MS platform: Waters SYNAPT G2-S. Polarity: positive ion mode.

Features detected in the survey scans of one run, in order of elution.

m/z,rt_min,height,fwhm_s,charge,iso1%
167.908,0.37,4.1e2,30,-,-
139.956,0.37,2.7e2,27,-,-
182.976,0.37,1.1e2,8,-,-
191.907,0.37,1.0e2,12,-,-
111.085,0.37,7.0e1,6,-,-
268.892,0.38,2.8e2,8,-,-
142.952,0.38,2.3e2,19,-,-
156.882,0.38,1.4e2,16,-,-
96.967,0.38,1.2e2,11,-,-
165.901,0.38,9.9e1,11,-,-
624.098,0.38,9.0e1,8,-,-
138.958,0.40,3.7e2,11,-,-
133.921,0.40,1.8e2,13,-,-
179.981,0.40,1.8e2,12,-,-
116.925,0.40,9.8e1,7,-,-
218.857,0.41,3.0e2,7,-,-
298.818,0.41,1.2e2,8,-,-
136.926,0.43,2.1e2,7,-,-
125.981,0.43,1.9e2,8,-,-
303.867,0.43,1.5e2,22,-,-
187.116,0.43,9.5e1,15,-,-
110.955,0.46,1.6e2,11,-,-
185.916,0.46,1.6e2,9,-,-
188.927,0.46,1.5e2,37,-,-
121.965,0.46,1.2e2,14,-,-
186.946,0.46,1.2e2,12,-,-
172.852,0.46,1.1e2,10,-,-
210.920,0.46,9.8e1,6,-,-
92.962,0.46,8.3e1,9,-,-
100.927,0.48,4.0e2,7,-,-
223.894,0.48,2.7e2,18,-,-
187.914,0.48,2.0e2,6,-,-
247.879,0.48,1.7e2,12,-,-
219.886,0.48,1.7e2,17,-,-
70.938,0.48,1.3e2,11,-,-
269.895,0.48,1.1e2,10,-,-
128.964,0.48,1.1e2,10,-,-
347.798,0.51,2.1e2,11,-,-
169.898,0.51,2.0e2,8,-,-
158.963,0.51,2.0e2,10,-,-
